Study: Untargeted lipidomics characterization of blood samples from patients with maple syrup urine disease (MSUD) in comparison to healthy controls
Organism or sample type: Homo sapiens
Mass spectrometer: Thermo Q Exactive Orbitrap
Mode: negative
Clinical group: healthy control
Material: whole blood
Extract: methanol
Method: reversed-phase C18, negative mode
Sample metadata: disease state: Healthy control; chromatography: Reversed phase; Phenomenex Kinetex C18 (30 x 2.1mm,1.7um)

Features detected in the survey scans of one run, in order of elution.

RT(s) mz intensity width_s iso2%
13 203.0205 7.1e5 9 -
13 149.0445 5.9e5 5 -
13 168.9900 5.9e5 5 -
13 259.0228 4.8e5 5 -
13 131.0451 3.4e5 4 -
13 138.0550 3.2e5 5 -
14 180.0660 1.1e6 5 -
14 264.9524 9.5e5 8 -
14 154.0614 8.5e5 6 -
14 448.9898 8.3e5 5 -
14 198.9753 6.5e5 4 -
14 161.0447 5.7e5 7 -
14 384.9965 5.0e5 6 -
14 129.0546 4.1e5 7 -
14 286.9348 4.0e5 6 -
14 143.0340 2.9e5 5 -
16 130.0863 2.2e6 5 -
16 239.0775 1.9e6 5 -
16 212.0903 1.5e6 5 -
16 164.0710 1.4e6 5 -
16 132.9453 1.0e6 6 -
16 312.9270 9.6e5 6 -
16 394.9296 9.3e5 6 -
16 171.0269 8.5e5 5 -
16 178.9721 6.9e5 5 -
16 298.9321 6.4e5 5 -
16 203.0823 6.2e5 6 -
16 198.0745 6.1e5 4 -
16 228.0643 5.6e5 5 -
16 246.0750 5.6e5 4 -
16 396.9276 4.9e5 5 -
16 314.9244 4.2e5 6 -
16 194.9461 3.6e5 7 -
16 212.0652 3.5e5 5 -
16 464.9639 3.1e5 7 -
16 558.9365 2.6e5 6 -
16 214.0486 2.6e5 6 -
16 187.0009 2.5e5 5 -
16 380.9355 2.3e5 5 -
16 186.0379 2.3e5 4 -
16 243.0391 2.2e5 5 -
17 141.0157 3.3e7 9 1
17 320.9974 5.3e6 7 7
17 223.0198 3.7e6 7 -
17 403.0005 2.9e6 7 -
17 305.0235 2.3e6 7 -
17 410.9039 9.9e5 7 51
17 387.0268 9.2e5 6 -
17 492.9074 8.3e5 7 -
17 485.0038 7.3e5 7 -
17 590.8845 6.9e5 6 56
17 508.8811 6.8e5 7 -
17 314.9061 6.3e5 8 -
17 574.9106 5.9e5 7 -
17 688.8612 5.4e5 6 -
17 606.8582 5.1e5 6 -
17 494.9051 5.0e5 6 -
17 672.8876 4.8e5 5 44
17 426.8778 4.7e5 7 -
17 360.9901 4.5e5 6 -
17 328.9009 4.5e5 7 -
17 396.9092 4.1e5 6 -
17 412.8832 4.1e5 6 -
17 510.8786 3.7e5 8 -
17 786.8384 3.4e5 5 -
17 428.8753 3.2e5 5 -
17 770.8647 3.2e5 5 -
17 494.8861 3.1e5 5 -
17 330.8800 3.0e5 6 -
17 664.9841 3.0e5 6 -
17 690.8618 2.9e5 6 -
17 524.8548 2.7e5 6 -
17 313.1199 2.6e5 6 -
17 706.8359 2.6e5 6 -
17 567.0067 2.6e5 5 -
17 478.9309 2.6e5 6 -
17 576.9085 2.6e5 7 -
17 870.8400 2.5e5 5 -
17 868.8398 2.3e5 5 -
17 330.8982 2.3e5 8 -
17 656.9136 2.3e5 7 -
17 592.8618 2.2e5 5 -
17 754.8903 2.2e5 6 -
17 852.8668 2.1e5 5 -
18 156.9898 2.3e7 8 8
18 336.9714 6.0e6 7 14
18 418.9745 5.9e6 7 12
18 434.9482 5.4e6 6 20
18 238.9939 4.7e6 7 8
18 516.9513 3.4e6 7 24
18 352.9452 3.2e6 6 24
18 532.9253 2.7e6 6 26
18 500.9777 2.4e6 7 15
18 614.9285 2.2e6 6 30
18 450.9223 2.2e6 6 29
18 598.9547 1.8e6 7 22
18 254.9679 1.8e6 8 14
18 630.9025 1.5e6 6 36
18 712.9056 1.2e6 6 42
18 696.9318 1.1e6 6 -
18 474.9408 1.0e6 5 54
18 392.9379 9.9e5 6 -
18 582.9808 9.2e5 7 17
18 548.8992 8.9e5 6 -
18 654.8640 8.8e5 5 -
18 490.9148 8.5e5 6 -
18 376.9639 8.5e5 7 -
18 680.9579 7.3e5 6 25
18 638.8899 7.1e5 5 -
18 728.8795 6.9e5 6 -
18 556.8865 6.9e5 5 -
18 794.9088 6.8e5 6 -
18 736.8674 6.7e5 5 -
18 752.8413 6.3e5 4 -
18 294.9605 6.3e5 6 -
18 810.8822 5.4e5 6 53
18 670.8381 5.3e5 5 -
18 458.9670 5.2e5 6 -
18 778.9348 5.1e5 6 -
18 540.9126 4.9e5 5 -
18 834.8447 4.7e5 4 -
18 572.9178 4.7e5 5 -
18 646.8762 4.5e5 6 -
18 572.8603 4.4e5 6 -
18 278.9866 4.3e5 7 -
18 720.8932 4.1e5 5 -
18 698.9307 3.8e5 5 -
18 826.8560 3.7e5 4 -
18 376.9065 3.7e5 5 -
18 408.9117 3.6e5 6 -
18 850.8181 3.6e5 4 -
18 622.9159 3.4e5 5 -
18 458.9097 3.4e5 5 -
18 556.9438 3.4e5 6 -
18 818.8709 3.4e5 6 -
18 768.8158 3.2e5 4 -
18 892.8853 3.2e5 6 -
18 310.9346 3.2e5 6 -
18 908.8592 3.1e5 4 -
18 550.8974 3.1e5 4 -
18 360.9327 3.0e5 5 -
18 608.8566 3.0e5 6 -
18 712.8230 2.9e5 5 -
18 738.8678 2.8e5 4 -
18 728.7968 2.8e5 5 -
18 474.8833 2.8e5 6 -
18 948.7957 2.8e5 4 -
18 588.8920 2.7e5 4 -
18 810.8008 2.7e5 5 -
18 656.8631 2.6e5 4 -
18 704.8352 2.6e5 6 -
18 796.9071 2.6e5 4 -
18 762.9606 2.5e5 6 -
18 278.9292 2.5e5 5 -
18 506.8884 2.4e5 4 -
18 916.8481 2.4e5 4 -
18 1030.7992 2.3e5 4 -
18 630.8196 2.3e5 5 -
18 510.8595 2.3e5 6 -
18 442.9354 2.2e5 5 -
18 696.8488 2.2e5 5 -
18 142.9740 2.2e5 9 -
18 640.8887 2.1e5 4 -
19 227.1010 2.8e5 9 -
19 213.0852 2.4e5 10 -
22 145.0971 5.0e5 16 -
22 131.0813 2.4e5 17 -
27 673.4109 3.7e5 3 9
29 303.1007 5.6e5 4 7
29 287.1267 4.4e5 4 3
30 205.1229 1.3e6 4 1
30 159.1169 4.4e5 4 -
31 201.0248 1.3e6 140 -
34 192.0659 2.6e5 7 -
44 311.2231 2.3e5 16 -
46 178.0978 2.1e5 46 -
52 171.1382 3.9e5 8 -
61 223.0281 5.0e5 8 10
61 239.0596 3.4e5 8 10
73 295.2280 4.3e5 5 -
83 235.9735 4.5e5 115 -
87 293.2125 2.4e5 8 -
88 295.2279 7.2e5 5 2
88 265.1480 8.6e5 3 4
89 234.9756 4.0e5 120 -
89 445.2000 9.6e5 3 4
91 297.1531 1.1e6 4 5
92 473.2183 1.5e6 7 5
98 199.1696 1.8e6 3 1
101 295.2278 3.1e5 5 -
101 297.2435 5.4e5 4 2
103 311.1687 5.2e6 4 5
103 544.2681 6.6e5 3 6
105 674.1834 1.9e6 13 10
105 632.1729 1.1e6 10 -
105 674.2190 6.3e5 10 11
106 619.2891 3.8e5 2 8
106 595.2892 2.1e5 3 6
108 225.1855 8.8e5 4 -
108 378.2415 2.1e6 4 3
